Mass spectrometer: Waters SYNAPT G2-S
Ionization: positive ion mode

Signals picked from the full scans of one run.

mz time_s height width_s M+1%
560.2760 325 1.7e3 33 -
572.3084 325 1.5e3 33 -
517.2646 325 1.5e3 37 -
301.0742 325 1.4e3 157 -
621.2894 325 1.1e3 30 -
536.3141 329 6.3e3 21 -
708.3519 329 5.6e3 26 -
480.2379 329 4.6e3 26 -
112.9562 329 3.6e3 378 -
590.2944 329 3.4e3 30 -
465.2496 329 3.1e3 21 -
528.7668 329 3.0e3 21 73
601.3295 329 2.3e3 16 -
446.2345 329 2.3e3 46 -
674.3132 329 2.1e3 51 -
645.2978 329 2.0e3 89 -
598.7726 329 2.0e3 46 80
136.0760 329 1.4e3 148 -
647.3060 329 1.4e3 51 -
722.8521 329 1.3e3 42 -
120.0810 333 6.7e3 16 -
531.2661 333 6.4e3 30 -
590.3037 333 5.9e3 30 -
640.3304 333 4.1e3 51 -
694.3454 333 3.3e3 38 -
786.3919 333 2.7e3 68 90
129.1025 333 2.6e3 237 -
582.3079 333 2.6e3 42 -
526.2695 333 2.5e3 47 -
722.8666 333 2.1e3 21 -
539.2643 333 2.0e3 51 -
547.2555 333 1.5e3 33 -
541.2626 338 9.3e3 14 -
421.2174 338 3.0e3 124 -
583.3022 338 2.4e3 25 -
531.2774 338 2.4e3 68 -
411.7422 338 2.1e3 26 -
600.2966 338 2.0e3 63 -
611.2923 338 1.9e3 26 -
532.7732 338 1.8e3 46 -
641.3202 338 1.8e3 56 -
477.2588 338 1.5e3 25 -
766.3588 338 1.5e3 51 -
646.2953 338 1.4e3 38 -
633.2864 338 1.4e3 26 -
511.5161 341 9.0e3 30 -
596.3121 341 6.7e3 42 -
492.1438 341 6.4e3 17 -
582.2990 341 3.3e3 43 -
567.2789 341 3.3e3 47 -
622.3051 341 2.8e3 17 -
827.4085 341 2.4e3 33 -
465.2384 341 1.9e3 47 -
230.8895 341 1.7e3 187 -
540.2787 346 6.7e3 17 57
468.2778 346 2.9e3 25 -
653.3203 346 2.9e3 21 -
379.1935 346 2.3e3 39 -
214.9167 346 1.9e3 242 -
643.2803 346 1.7e3 37 -
113.9640 350 8.8e3 387 -
520.2790 350 7.8e3 42 -
316.1744 350 6.3e3 17 -
503.2615 350 2.6e3 60 -
681.3339 350 2.4e3 47 65
609.3068 350 1.8e3 46 -
660.3363 350 1.5e3 35 -
678.3328 350 1.4e3 44 -
830.1224 355 1.1e4 30 28
493.7639 355 9.6e3 16 68
561.2808 355 7.6e3 21 52
840.0763 355 7.3e3 30 40
839.0707 355 7.1e3 25 -
603.6469 355 6.5e3 35 -
575.2980 355 5.9e3 38 -
583.2668 355 3.8e3 46 -
603.2547 355 3.7e3 44 -
420.0398 355 3.6e3 25 -
412.5570 355 2.9e3 21 -
754.3071 355 2.7e3 60 -
580.2980 355 1.9e3 25 -
191.9402 355 1.9e3 259 -
439.5155 355 1.6e3 25 -
622.8207 359 1.0e4 16 -
658.8330 359 9.8e3 26 88
824.1074 359 7.0e3 25 37
594.2518 359 6.5e3 21 -
461.0807 359 5.9e3 44 -
480.2407 359 3.8e3 51 -
572.2680 359 3.8e3 21 -
493.0182 359 3.4e3 30 -
846.0865 359 3.2e3 25 -
844.4100 359 3.2e3 93 -
498.2517 359 3.2e3 42 -
477.0463 359 2.9e3 30 -
648.3141 359 2.5e3 47 -
562.2970 359 2.5e3 60 -
603.2456 359 2.4e3 63 -
679.3245 359 2.0e3 30 -
720.3491 359 1.9e3 25 -
